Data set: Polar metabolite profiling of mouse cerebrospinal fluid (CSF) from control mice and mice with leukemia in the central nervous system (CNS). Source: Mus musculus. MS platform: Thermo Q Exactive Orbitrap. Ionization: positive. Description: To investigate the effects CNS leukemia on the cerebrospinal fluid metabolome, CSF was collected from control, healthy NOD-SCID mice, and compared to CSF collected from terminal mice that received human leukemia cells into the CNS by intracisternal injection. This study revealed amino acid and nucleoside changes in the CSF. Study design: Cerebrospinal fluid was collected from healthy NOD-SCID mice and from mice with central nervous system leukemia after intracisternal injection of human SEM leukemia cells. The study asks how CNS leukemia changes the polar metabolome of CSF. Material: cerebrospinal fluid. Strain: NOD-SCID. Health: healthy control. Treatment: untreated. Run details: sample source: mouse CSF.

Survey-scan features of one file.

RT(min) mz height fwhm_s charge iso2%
11.14 365.081 3.1e6 22 - -
11.17 210.060 1.2e7 13 1 -
11.20 165.087 3.2e6 6 - -
11.28 291.129 3.4e6 11 1 -
11.41 251.087 4.7e6 18 1 -
11.46 74.096 3.1e7 8 - -
11.54 74.096 3.4e7 14 - -
11.54 229.154 2.4e7 69 1 -
11.54 206.066 7.7e6 18 1 -
11.62 236.076 1.9e7 13 1 1
11.73 132.077 7.1e6 6 - -
11.73 203.102 6.0e6 6 - -
11.73 165.087 5.5e6 6 - -
11.73 231.097 4.8e6 6 - -
11.73 309.128 4.1e6 6 - -
11.73 249.108 3.8e6 6 - -
11.73 245.113 3.1e6 6 - -
11.83 310.112 6.5e6 16 1 -
11.86 278.086 5.2e6 13 1 -
11.91 123.040 4.7e6 16 1 14
11.91 195.025 3.2e6 13 1 15
11.94 189.159 1.5e7 14 1 -
11.94 164.067 3.4e6 16 1 16
12.02 364.243 6.9e6 40 1 2
12.07 74.096 3.2e7 14 - -
12.07 113.107 8.9e6 190 - -
12.21 139.123 3.9e6 486 - -
12.40 74.096 3.2e7 6 - -
12.42 115.123 4.4e6 78 - -
12.53 118.086 5.6e6 14 - -
12.53 161.128 4.5e6 16 1 -
12.58 74.096 3.2e7 13 - -
12.67 247.165 1.3e8 65 - -
12.75 74.096 3.0e7 5 - -
12.77 248.168 1.5e7 63 - -
12.83 74.096 2.9e7 5 - -
12.91 74.096 3.5e7 11 - -
12.91 113.107 9.4e6 81 - -
12.91 115.123 4.7e6 29 - -
12.91 83.060 3.4e6 18 - -
13.04 130.086 3.4e6 6 - -
13.15 83.060 3.1e6 16 - -
13.18 246.181 7.9e6 19 1 -
13.18 118.086 6.4e6 26 1 -
13.20 147.113 2.9e7 19 1 -
13.20 130.086 1.5e7 19 1 -
13.26 155.127 5.6e6 18 - -
13.34 118.086 5.4e6 13 - -
13.42 115.123 4.5e6 23 - -
13.53 118.086 5.5e6 8 - -
13.66 175.119 1.6e8 19 1 -
13.66 118.086 5.5e6 40 - -
13.66 111.092 4.2e6 60 - -
13.69 185.127 4.0e7 19 - -
13.72 74.096 3.0e7 29 - -
13.72 115.123 4.6e6 11 - -
14.09 115.123 4.6e6 31 - -
14.28 115.123 4.5e6 10 - -
14.31 118.086 5.5e6 6 - -
14.55 118.086 5.8e6 19 - -
14.58 74.096 2.9e7 84 - -
14.58 111.092 3.4e6 19 - -
14.88 118.086 5.8e6 26 - -
14.88 115.123 4.8e6 156 - -
14.88 111.092 3.4e6 86 - -
14.88 88.076 3.3e6 190 - -
15.39 118.086 6.1e6 45 - -
15.58 74.096 2.0e7 8 - -
15.74 74.096 2.0e7 7 - -
15.91 74.096 2.4e7 19 - -
16.15 118.086 5.6e6 33 - -
16.23 113.107 7.2e6 52 - -
16.53 118.086 5.5e6 21 - -
16.56 74.096 2.2e7 21 - -
16.80 74.096 2.3e7 23 - -
16.94 165.087 1.3e7 24 1 1
17.04 234.076 3.1e6 26 1 -
17.18 526.882 8.4e6 40 - -
17.20 358.892 6.2e6 35 - -
17.20 128.957 4.6e6 30 - -
17.23 252.928 1.1e7 41 1 -
17.23 800.810 7.1e6 33 - -
17.23 128.948 4.9e6 22 - -
17.23 826.737 4.3e6 24 1 -
17.26 486.863 1.8e7 36 - -
17.26 570.845 1.6e7 35 1 4
17.26 654.828 1.3e7 33 1 4
17.26 548.864 9.6e6 36 1 5
17.26 716.828 8.7e6 33 1 7
17.26 694.845 3.6e6 33 1 -
17.26 791.792 3.2e6 21 - -
17.28 318.899 3.9e7 40 - -
17.28 402.881 3.1e7 38 - -
17.28 632.846 9.9e6 35 1 5
17.28 380.899 8.3e6 40 1 -
17.28 128.949 4.2e6 22 - -
17.31 128.953 6.7e8 43 1 1
17.31 234.917 2.0e8 41 1 1
17.31 274.909 1.8e8 40 1 1
17.31 168.946 7.4e7 43 - -
